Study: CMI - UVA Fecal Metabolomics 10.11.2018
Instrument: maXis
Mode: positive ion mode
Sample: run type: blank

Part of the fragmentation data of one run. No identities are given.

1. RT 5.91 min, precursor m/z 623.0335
(90.9316,168)
(103.0730,134)
(125.9917,321)
(149.0488,152)
(184.8642,152)
(191.9654,149)
(194.9666,159)
(206.0034,124)
(207.9243,221)
(212.9156,246)
(226.9373,156)
(227.9253,314)
(228.9097,190)
(243.9402,246)
(245.0545,146)
(245.9052,128)
(245.9363,507)
(246.9215,171)
(247.9307,237)
(248.9199,436)
(248.9827,261)
(254.9278,280)
(267.9438,237)
(275.9197,146)
(285.9526,177)
(287.9446,180)
(289.9492,327)
(291.9410,261)
(393.9753,252)
(411.9769,168)
(413.9837,168)
(457.0526,190)
(478.0002,146)
(540.0063,355)
(558.0209,314)
(623.0306,999)

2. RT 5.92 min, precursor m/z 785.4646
(80.9500,81)
(84.0421,79)
(137.0567,68)
(178.9062,66)
(210.9234,77)
(211.1444,48)
(228.0963,54)
(231.0090,64)
(234.1952,64)
(255.8112,62)
(301.7164,68)
(320.2257,93)
(331.1718,54)
(356.9789,52)
(362.7962,50)
(373.1889,70)
(381.7599,52)
(391.7224,62)
(420.2048,54)
(422.6791,70)
(439.1944,52)
(447.2262,126)
(448.2557,81)
(458.8469,54)
(463.2099,73)
(503.7343,70)
(504.9015,52)
(514.8002,68)
(520.2010,62)
(521.6391,62)
(638.0138,58)
(651.6227,60)
(652.9404,60)
(654.9654,70)
(738.9683,54)
(785.4676,999)

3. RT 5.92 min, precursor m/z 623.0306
(77.9897,224)
(126.9975,181)
(176.8524,181)
(183.9542,190)
(185.9488,246)
(212.9220,396)
(225.9325,250)
(227.9263,461)
(228.9094,258)
(229.9242,362)
(242.9301,267)
(243.9429,538)
(245.9356,357)
(246.9179,258)
(247.9354,504)
(250.9068,237)
(270.9820,246)
(287.9467,999)
(288.9406,336)
(289.9530,198)
(290.9266,297)
(291.9458,215)
(331.9564,297)
(351.9733,357)
(373.2126,198)
(373.9659,258)
(391.9782,362)
(393.9747,586)
(411.9881,185)
(413.9884,353)
(444.9119,215)
(456.0000,246)
(477.9889,267)
(513.7018,211)
(540.0106,754)
(558.0057,237)

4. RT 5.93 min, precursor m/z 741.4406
(86.0975,38)
(92.9046,32)
(105.9555,33)
(155.1098,34)
(176.0393,71)
(183.0576,36)
(197.8898,31)
(199.0292,34)
(202.1299,32)
(213.1704,32)
(218.1545,37)
(239.7869,31)
(251.1528,30)
(257.1386,36)
(318.9894,34)
(331.1279,33)
(351.8168,35)
(363.1245,32)
(409.8305,31)
(469.8554,36)
(479.2714,34)
(500.0021,36)
(515.2705,37)
(563.8598,38)
(565.5314,31)
(566.5177,40)
(611.3354,36)
(611.9853,40)
(629.3127,38)
(666.9550,32)
(718.9232,33)
(733.7837,46)
(737.5063,65)
(739.4507,97)
(739.8049,58)
(741.4437,999)

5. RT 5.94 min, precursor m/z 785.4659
(110.0732,71)
(155.0329,77)
(183.1100,108)
(205.8905,79)
(205.9857,54)
(228.1024,56)
(241.0138,112)
(271.1171,42)
(279.0865,48)
(312.8188,42)
(315.1863,48)
(346.0045,79)
(354.0018,54)
(365.1992,56)
(366.7325,46)
(387.0730,77)
(390.7624,71)
(398.8633,62)
(465.2344,42)
(475.6861,87)
(485.6569,54)
(492.7065,56)
(517.2938,54)
(553.8253,44)
(580.3189,71)
(593.4775,48)
(611.2875,79)
(621.1859,79)
(635.6216,46)
(673.2775,104)
(677.4316,44)
(702.9987,71)
(718.0758,65)
(781.5059,135)
(782.5438,73)
(785.4694,999)

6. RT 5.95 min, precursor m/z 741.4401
(114.8832,37)
(131.1187,51)
(157.1410,55)
(173.0412,41)
(176.0429,81)
(177.1130,37)
(215.1229,55)
(224.1249,39)
(228.1449,46)
(252.9616,37)
(271.1571,37)
(276.8564,54)
(315.1395,46)
(326.9178,43)
(344.9388,43)
(354.2180,42)
(360.1617,39)
(360.2214,43)
(420.1992,41)
(482.2503,38)
(492.2441,39)
(509.2517,43)
(527.8690,52)
(546.6281,41)
(565.5179,139)
(584.0087,50)
(614.6183,63)
(626.4709,54)
(644.0237,38)
(681.1103,54)
(695.9757,38)
(737.4932,65)
(738.4976,135)
(739.1234,111)
(739.4530,102)
(741.4412,999)

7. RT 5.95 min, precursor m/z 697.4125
(137.0663,54)
(140.0433,48)
(141.0548,53)
(165.0191,32)
(183.0653,30)
(187.1068,64)
(191.1873,44)
(228.1426,50)
(234.9017,68)
(250.9314,46)
(301.1573,52)
(307.1462,70)
(314.7905,32)
(323.2503,41)
(333.3697,42)
(349.7284,38)
(442.8492,37)
(447.2317,29)
(518.8224,26)
(534.9861,23)
(537.8862,26)
(552.1644,19)
(555.6489,16)
(565.9720,17)
(574.8355,30)
(584.5837,32)
(584.7838,44)
(588.7264,42)
(588.9658,56)
(596.4595,33)
(599.8260,16)
(638.5228,21)
(642.2997,32)
(694.4601,56)
(695.2750,30)
(697.4142,999)

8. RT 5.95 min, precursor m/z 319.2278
(86.0967,178)
(115.9595,59)
(139.0041,59)
(165.9577,99)
(169.0898,63)
(186.0142,119)
(189.0394,96)
(209.0910,132)
(246.8496,53)
(250.9512,86)
(263.1236,76)
(315.9141,59)
(319.2275,999)

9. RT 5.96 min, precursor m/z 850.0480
(117.9860,19)
(118.8367,22)
(129.9912,26)
(164.9627,40)
(181.9573,21)
(226.9183,29)
(227.9304,48)
(228.9096,50)
(231.8998,20)
(232.9181,35)
(233.9773,19)
(236.9593,28)
(242.9308,21)
(243.9469,44)
(245.9372,37)
(248.9219,23)
(249.0705,21)
(249.9003,33)
(266.8315,20)
(269.9373,36)
(319.9439,53)
(339.9476,19)
(346.9796,20)
(359.9520,37)
(411.9446,52)
(431.9464,29)
(441.2235,19)
(543.9730,33)
(563.9620,23)
(655.9738,24)
(658.0004,19)
(675.9742,57)
(693.9916,28)
(808.0016,999)
(809.0011,168)
(850.0516,121)

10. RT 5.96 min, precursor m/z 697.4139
(80.9491,35)
(113.1331,33)
(129.0106,39)
(133.0882,43)
(134.0719,39)
(143.0076,33)
(166.9803,48)
(181.1263,36)
(190.8458,20)
(193.1597,29)
(199.0195,45)
(207.0371,27)
(227.1002,47)
(256.9012,29)
(256.9236,32)
(268.9680,33)
(271.1088,40)
(273.1547,44)
(289.0502,37)
(313.8566,34)
(315.1777,41)
(330.7421,34)
(349.2744,23)
(357.0309,49)
(365.0149,27)
(436.8422,43)
(516.7267,25)
(565.3177,33)
(597.1006,41)
(651.4291,26)
(654.4101,33)
(657.0787,32)
(681.6343,24)
(694.4619,21)
(695.4641,31)
(697.4178,999)

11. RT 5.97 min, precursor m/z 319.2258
(80.9482,71)
(84.9593,152)
(111.0799,125)
(115.0725,125)
(158.9201,112)
(168.9947,85)
(189.0446,125)
(208.8750,192)
(210.9141,178)
(215.9310,134)
(247.0914,214)
(250.8884,134)
(257.8664,187)
(260.9986,120)
(261.0552,125)
(265.2500,107)
(275.2660,152)
(284.0844,259)
(294.0634,152)
(317.2356,147)
(319.2243,999)

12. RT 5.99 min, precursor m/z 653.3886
(120.0826,23)
(125.0203,34)
(141.9580,24)
(171.0218,24)
(183.1001,30)
(187.0034,29)
(199.0596,28)
(227.1283,21)
(243.8832,28)
(271.9176,32)
(273.1230,31)
(290.0980,23)
(304.1109,21)
(308.8012,26)
(316.1417,33)
(346.9854,25)
(347.1489,26)
(350.8575,30)
(355.1889,32)
(395.9556,26)
(398.8237,21)
(451.9243,27)
(479.9021,21)
(491.2968,22)
(498.8189,23)
(509.3755,21)
(533.3721,23)
(581.2949,31)
(596.5472,29)
(608.1959,24)
(618.5605,33)
(621.2769,26)
(633.4257,41)
(635.3957,27)
(650.4399,62)
(653.3891,999)

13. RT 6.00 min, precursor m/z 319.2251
(123.0824,71)
(124.9910,71)
(146.0145,66)
(155.0302,79)
(179.0112,69)
(194.0202,79)
(209.9321,77)
(214.1353,74)
(277.2207,85)
(280.1389,77)
(297.9004,74)
(305.9972,45)
(319.2257,999)

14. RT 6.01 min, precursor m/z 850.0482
(80.9467,17)
(117.0934,26)
(123.0529,24)
(149.9566,17)
(155.9782,22)
(175.9891,29)
(181.1266,22)
(182.9683,24)
(189.9457,20)
(212.9147,28)
(227.9285,26)
(234.9539,22)
(245.9362,98)
(246.9213,32)
(247.9381,37)
(256.9668,31)
(299.9331,18)
(317.9434,32)
(319.9350,34)
(359.9483,31)
(391.9354,18)
(411.9360,22)
(411.9638,21)
(451.9565,21)
(523.9482,29)
(543.9606,19)
(563.9743,55)
(576.2839,23)
(655.9876,36)
(675.9853,102)
(786.9504,20)
(807.8535,24)
(808.0052,999)
(808.2234,19)
(809.0025,172)
(810.0480,20)

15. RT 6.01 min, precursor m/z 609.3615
(98.9017,33)
(111.0827,38)
(114.9698,33)
(132.9262,36)
(155.0373,38)
(155.0642,31)
(155.8800,32)
(163.1102,44)
(184.0735,38)
(199.0580,49)
(209.0185,42)
(223.0527,28)
(225.0463,29)
(227.8097,41)
(227.9252,46)
(229.0803,38)
(231.8055,58)
(265.0134,45)
(266.7534,33)
(269.0744,28)
(271.1458,37)
(297.0759,42)
(305.8556,33)
(315.1761,47)
(335.9031,33)
(386.9594,42)
(403.1991,33)
(433.7613,36)
(459.0809,33)
(518.0903,50)
(549.7119,29)
(556.0087,64)
(563.3598,42)
(569.9651,49)
(607.4267,41)
(609.3612,999)

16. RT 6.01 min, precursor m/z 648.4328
(80.9432,137)
(89.0585,215)
(96.0893,129)
(143.8824,121)
(147.0770,106)
(158.8842,106)
(165.0946,125)
(169.0141,125)
(175.8533,133)
(209.1220,110)
(231.0697,129)
(238.1510,86)
(250.7928,98)
(286.9346,235)
(287.1090,110)
(321.2444,125)
(322.2354,90)
(345.7088,98)
(359.1755,106)
(366.7246,145)
(366.9385,90)
(385.2174,125)
(410.8113,118)
(454.8242,90)
(466.6522,208)
(471.3205,110)
(491.2827,98)
(529.2939,102)
(537.2920,90)
(547.0516,102)
(569.0211,129)
(589.1895,94)
(611.2796,98)
(628.0756,106)
(633.4124,114)
(648.4339,999)

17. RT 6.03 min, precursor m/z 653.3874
(109.0662,89)
(143.0064,54)
(155.0253,82)
(158.9885,67)
(176.9190,64)
(179.1128,82)
(181.9903,69)
(184.1058,114)
(213.0521,84)
(219.0779,92)
(225.0157,77)
(238.1198,72)
(241.2436,94)
(245.8952,69)
(256.1739,69)
(260.0772,92)
(281.8023,59)
(290.0996,82)
(300.8275,106)
(400.7636,69)
(403.1846,57)
(407.2163,99)
(410.8243,62)
(412.8007,62)
(446.8812,62)
(451.2786,82)
(456.3472,82)
(473.1041,62)
(492.2842,87)
(502.6913,64)
(542.2683,77)
(581.2847,57)
(581.3177,72)
(605.4091,72)
(650.4519,96)
(653.3840,999)

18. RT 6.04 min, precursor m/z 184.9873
(84.9379,114)
(84.9593,438)
(91.9379,110)
(98.9641,152)
(112.9415,84)
(114.9579,999)
(115.0942,120)
(115.9609,117)
(116.9521,360)
(116.9739,253)
(117.9588,91)
(118.9661,114)
(120.9793,120)
(125.9614,81)
(125.9832,49)
(127.0500,117)
(128.9841,88)
(132.9706,422)
(141.0118,88)
(142.9575,97)
(143.0824,136)
(143.9616,594)
(144.0021,91)
(145.9557,97)
(148.9614,169)
(158.9462,62)
(159.0299,110)
(160.9978,120)
(161.9664,276)
(162.0092,169)
(162.9706,75)
(167.1421,110)
(173.9718,94)
(179.9809,104)
(181.0041,156)
(184.9845,104)

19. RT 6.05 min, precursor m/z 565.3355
(81.0696,33)
(179.1084,23)
(183.0649,17)
(185.0699,17)
(185.1327,26)
(193.1959,20)
(199.8726,24)
(212.9330,19)
(216.9709,20)
(217.0842,34)
(230.9476,25)
(243.0756,28)
(260.0823,22)
(271.1191,35)
(273.8195,28)
(283.1287,29)
(285.0969,25)
(285.8845,21)
(291.2322,22)
(296.8529,21)
(312.8669,22)
(323.2498,24)
(330.9525,35)
(359.1749,26)
(362.0540,22)
(375.9745,25)
(401.0650,20)
(411.8103,18)
(448.8808,25)
(451.0052,20)
(480.9442,24)
(506.8012,23)
(554.9955,34)
(562.1425,22)
(563.3863,28)
(565.3345,999)

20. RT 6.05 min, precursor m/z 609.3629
(80.9488,91)
(117.9588,71)
(126.9478,91)
(158.8826,83)
(162.0071,56)
(181.0826,91)
(189.0425,78)
(191.1090,73)
(196.0662,76)
(199.0615,83)
(228.1306,93)
(232.8338,83)
(237.0158,73)
(239.0881,61)
(244.9352,69)
(250.7815,83)
(255.0503,91)
(267.1519,73)
(269.0042,59)
(282.9652,76)
(338.7966,59)
(338.8423,71)
(350.1125,66)
(361.2262,91)
(369.8003,54)
(371.7635,49)
(376.9760,71)
(471.2179,81)
(474.6581,54)
(491.7971,59)
(495.0012,69)
(495.8620,54)
(516.7781,54)
(565.4176,88)
(598.4672,120)
(609.3611,999)

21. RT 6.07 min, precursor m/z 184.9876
(76.9328,101)
(79.9028,93)
(84.0872,101)
(84.9582,146)
(92.9478,160)
(99.9660,93)
(107.8654,127)
(113.9664,127)
(114.9556,999)
(115.9636,163)
(116.9508,90)
(116.9683,132)
(117.9594,96)
(119.9763,104)
(126.9748,115)
(128.9857,144)
(132.9661,239)
(133.9771,214)
(143.0041,87)
(143.9600,371)
(143.9996,166)
(145.9540,149)
(147.0054,132)
(150.9789,160)
(155.9395,127)
(161.9415,110)
(161.9692,490)
(162.0130,166)
(162.9727,101)
(163.9653,194)
(168.1062,104)
(173.0406,121)
(178.9902,93)
(179.0252,93)
(179.9842,242)
(181.9737,101)

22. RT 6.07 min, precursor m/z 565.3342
(86.1053,85)
(95.0114,66)
(97.0670,64)
(127.0167,149)
(140.0453,145)
(145.0261,93)
(181.0827,91)
(183.0018,35)
(211.8180,81)
(227.0879,56)
(248.9117,93)
(249.8696,58)
(257.1529,50)
(261.0855,106)
(264.7866,79)
(264.8658,27)
(265.0997,70)
(295.1966,70)
(302.8609,62)
(315.1129,64)
(359.1744,58)
(360.9180,58)
(370.2555,77)
(401.0076,48)
(410.4004,56)
(422.7378,87)
(461.0036,46)
(469.9765,70)
(500.0077,62)
(500.9499,46)
(501.7812,75)
(518.9716,52)
(527.2084,50)
(531.2827,54)
(562.3884,46)
(565.3394,999)

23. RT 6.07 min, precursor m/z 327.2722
(77.0039,402)
(82.9460,204)
(88.0804,110)
(95.0165,386)
(95.0866,110)
(107.0971,114)
(117.0404,133)
(118.0343,78)
(138.9765,140)
(140.8927,120)
(149.0559,81)
(156.8906,68)
(161.0082,71)
(169.0527,94)
(170.9724,120)
(172.8846,159)
(192.9070,88)
(194.8916,107)
(195.9717,101)
(215.0749,133)
(230.8754,78)
(231.8461,97)
(238.8707,68)
(244.8520,130)
(246.8892,149)
(249.2548,143)
(251.9139,146)
(257.0408,136)
(262.9553,94)
(263.8881,130)
(264.9089,107)
(269.2615,91)
(279.8428,107)
(281.9016,117)
(285.2915,107)
(327.2742,999)

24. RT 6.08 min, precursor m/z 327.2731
(76.9185,133)
(77.0060,999)
(94.9036,96)
(95.0164,608)
(99.9946,125)
(111.1163,258)
(117.0331,125)
(122.1062,137)
(146.9735,146)
(151.1512,150)
(168.8684,54)
(181.0844,100)
(184.2094,92)
(192.9265,133)
(193.0302,83)
(193.0781,96)
(207.1375,162)
(214.1479,146)
(220.8702,154)
(221.1082,162)
(238.9161,300)
(243.8883,258)
(253.9093,117)
(261.8953,133)
(262.9041,204)
(264.9008,158)
(267.9005,62)
(272.3349,133)
(279.9161,142)
(283.0945,112)
(307.8077,154)
(309.2665,125)
(325.1629,108)
(325.2617,233)
(325.3255,121)
(327.2706,874)

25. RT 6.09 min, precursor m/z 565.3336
(85.9374,77)
(86.0953,64)
(123.0435,59)
(131.0049,61)
(132.9643,96)
(136.9642,68)
(140.0403,68)
(178.9008,61)
(223.1285,89)
(240.8191,77)
(254.9935,105)
(263.0351,86)
(263.9221,61)
(286.7915,112)
(310.3102,68)
(326.7939,84)
(354.7925,73)
(356.8178,57)
(359.2142,59)
(369.8892,73)
(389.7548,57)
(393.2053,82)
(397.1847,86)
(416.6804,59)
(431.7305,59)
(457.7270,71)
(466.9625,105)
(471.2005,100)
(479.7766,57)
(481.8786,59)
(499.2098,93)
(504.9944,66)
(508.9990,86)
(517.1586,96)
(562.3740,93)
(565.3370,999)

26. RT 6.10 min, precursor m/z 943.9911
(128.9600,115)
(140.8950,115)
(144.1019,96)
(164.9097,165)
(181.0117,92)
(181.0903,135)
(199.8740,73)
(258.9088,102)
(334.1498,89)
(362.8722,109)
(366.7446,73)
(366.8026,135)
(397.2201,109)
(420.6822,99)
(424.7863,115)
(438.9095,105)
(456.7375,89)
(502.9998,115)
(520.7626,125)
(545.6826,79)
(557.9777,82)
(567.8471,135)
(570.7393,89)
(626.5168,109)
(652.5222,148)
(678.9237,73)
(705.1816,109)
(775.9565,73)
(780.6733,109)
(799.6656,69)
(802.1655,99)
(814.8060,89)
(830.4224,139)
(834.8710,86)
(893.7396,79)
(943.9877,999)

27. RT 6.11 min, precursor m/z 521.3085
(80.9531,25)
(91.0518,26)
(115.0763,61)
(139.0043,84)
(169.0518,63)
(194.0070,35)
(204.8489,42)
(228.9133,44)
(241.0020,81)
(249.1123,42)
(279.0904,37)
(281.0500,79)
(294.8497,42)
(295.9998,49)
(297.1328,88)
(300.2230,44)
(347.0918,61)
(366.8696,39)
(377.1334,37)
(387.1809,70)
(387.4193,84)
(392.7590,35)
(392.9086,54)
(394.9933,61)
(415.2209,39)
(425.7757,47)
(428.1656,33)
(442.4876,65)
(451.4977,177)
(452.8160,56)
(452.9386,25)
(457.7885,51)
(508.0399,54)
(508.4679,30)
(519.7380,26)
(521.3083,999)

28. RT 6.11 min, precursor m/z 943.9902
(95.0866,101)
(136.9219,110)
(137.0592,148)
(141.1657,135)
(207.0397,139)
(207.1185,110)
(244.9413,139)
(246.9646,148)
(253.1077,122)
(261.0459,118)
(284.7321,169)
(293.2082,89)
(321.9490,118)
(323.0385,156)
(326.1019,105)
(339.0114,84)
(341.0104,194)
(349.0248,105)
(442.7637,126)
(602.7828,93)
(613.6745,110)
(639.0128,105)
(639.6511,126)
(639.8102,114)
(641.5344,97)
(653.9009,131)
(655.7107,139)
(659.3846,181)
(822.8314,173)
(847.4603,173)
(893.9909,105)
(917.4352,51)
(920.0577,118)
(922.9949,67)
(924.2273,76)
(943.9945,999)

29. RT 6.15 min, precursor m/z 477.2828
(114.9687,78)
(118.9813,74)
(167.0227,51)
(179.9504,53)
(200.8951,94)
(207.0443,85)
(211.1034,94)
(223.0675,113)
(263.0447,97)
(288.8754,78)
(310.9977,58)
(345.2423,78)
(363.1784,94)
(375.2174,71)
(391.0417,48)
(402.7386,92)
(412.8155,30)
(415.2604,83)
(474.3442,46)
(477.2857,999)

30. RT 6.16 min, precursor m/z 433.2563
(121.1058,127)
(159.1200,75)
(164.9747,72)
(191.1169,60)
(239.0171,137)
(239.8349,106)
(248.7815,60)
(251.1338,91)
(252.0805,88)
(256.0333,52)
(269.9727,106)
(274.1673,62)
(277.1304,72)
(281.0052,70)
(283.7791,49)
(292.8531,75)
(321.1272,106)
(349.8074,52)
(361.2311,83)
(404.9899,83)
(431.2492,75)
(433.2550,999)

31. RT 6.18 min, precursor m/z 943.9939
(123.0045,123)
(139.8849,116)
(148.9013,86)
(166.0842,89)
(167.0613,103)
(176.9837,103)
(197.1286,164)
(220.8615,82)
(235.8140,82)
(240.9740,99)
(246.8315,106)
(256.0623,89)
(257.9342,58)
(270.8328,68)
(272.7563,120)
(291.1320,44)
(296.1785,147)
(315.1483,113)
(325.8757,113)
(329.1597,103)
(355.7254,41)
(366.6728,103)
(372.8433,99)
(513.7017,65)
(558.2458,75)
(575.7452,68)
(643.8357,116)
(700.4989,62)
(711.4071,72)
(729.9894,55)
(775.5257,55)
(785.5727,79)
(796.4432,75)
(943.9883,999)

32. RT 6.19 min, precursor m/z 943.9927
(175.1090,158)
(190.8740,93)
(192.0777,144)
(239.0078,149)
(259.0168,130)
(297.8750,93)
(329.9779,144)
(368.7500,149)
(374.6918,107)
(394.6702,65)
(399.2397,79)
(421.2991,190)
(515.0391,98)
(550.7875,102)
(556.7440,102)
(561.7703,107)
(641.0488,135)
(646.8193,74)
(668.5269,112)
(674.6762,177)
(700.8223,102)
(735.7354,167)
(737.8503,163)
(774.5635,51)
(798.9138,102)
(810.6638,125)
(831.4172,107)
(865.9603,98)
(880.9848,135)
(943.9962,999)

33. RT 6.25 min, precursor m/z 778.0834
(134.9776,148)
(140.0685,152)
(151.9888,123)
(155.9876,130)
(188.9078,145)
(193.0421,116)
(207.0307,116)
(223.9366,181)
(243.9371,174)
(245.0182,119)
(245.9401,112)
(246.9226,290)
(256.9695,123)
(284.9932,112)
(334.2603,145)
(355.8764,112)
(358.9342,112)
(361.7554,123)
(366.7635,119)
(404.1427,123)
(429.9309,156)
(443.7177,119)
(469.9796,134)
(512.7625,188)
(536.8205,127)
(546.7737,123)
(561.9735,119)
(603.5454,210)
(643.2979,134)
(693.9924,999)
(694.9810,210)
(708.6191,109)
(717.6509,119)
(735.2086,109)
(736.0369,214)
(774.4430,148)

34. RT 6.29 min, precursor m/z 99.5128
(78.0003,24)
(78.9992,55)
(79.0181,35)
(79.9948,38)
(83.9976,27)
(84.9947,72)
(87.0046,330)
(88.0053,436)
(88.0227,75)
(89.0021,184)
(92.9480,17)
(94.0268,35)
(96.0101,212)
(97.0101,999)
(98.0076,316)

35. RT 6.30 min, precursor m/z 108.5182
(78.0001,218)
(79.9965,81)
(81.0575,66)
(85.0252,45)
(86.0066,162)
(87.0047,634)
(88.0053,31)
(89.0022,60)
(95.0112,147)
(96.0092,999)
(96.8767,57)
(97.0115,66)
(98.0129,328)
(105.0145,192)
(106.0162,220)
(107.0151,94)

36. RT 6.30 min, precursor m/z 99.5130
(77.9983,103)
(78.9960,14)
(79.9933,37)
(87.0072,166)
(88.0047,443)
(89.0024,47)
(90.9464,32)
(94.9503,31)
(96.0109,352)
(97.0102,999)
(97.9683,38)
(98.0074,154)

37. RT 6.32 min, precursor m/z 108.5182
(77.9980,72)
(78.9990,173)
(81.9949,82)
(86.0066,135)
(87.0047,999)
(88.0054,23)
(88.9995,83)
(93.9548,93)
(95.0121,93)
(96.0101,525)
(96.0543,34)
(97.0125,239)
(98.0139,191)
(104.0096,64)
(105.0166,163)
(106.0156,100)
(106.0351,87)
(107.0108,97)

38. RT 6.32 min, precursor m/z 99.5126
(76.9350,31)
(77.9992,44)
(78.9998,70)
(79.0136,46)
(83.9952,45)
(84.9468,25)
(85.0232,59)
(87.0062,220)
(88.0036,276)
(88.0237,52)
(89.0028,60)
(90.0076,42)
(94.0289,47)
(96.0094,376)
(97.0098,999)
(98.0083,190)

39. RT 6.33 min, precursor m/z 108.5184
(77.9981,43)
(79.0032,102)
(82.9988,176)
(86.0063,225)
(87.0044,999)
(88.0025,236)
(95.0090,194)
(95.0482,111)
(96.0101,959)
(97.0058,185)
(98.0170,71)
(104.0165,94)
(105.0146,137)
(106.0141,416)
(107.0175,120)

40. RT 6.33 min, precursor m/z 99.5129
(79.0008,41)
(79.0188,41)
(82.0639,41)
(85.1171,25)
(87.0051,183)
(88.0056,160)
(88.0338,39)
(96.0103,404)
(97.0108,999)
(98.0083,184)
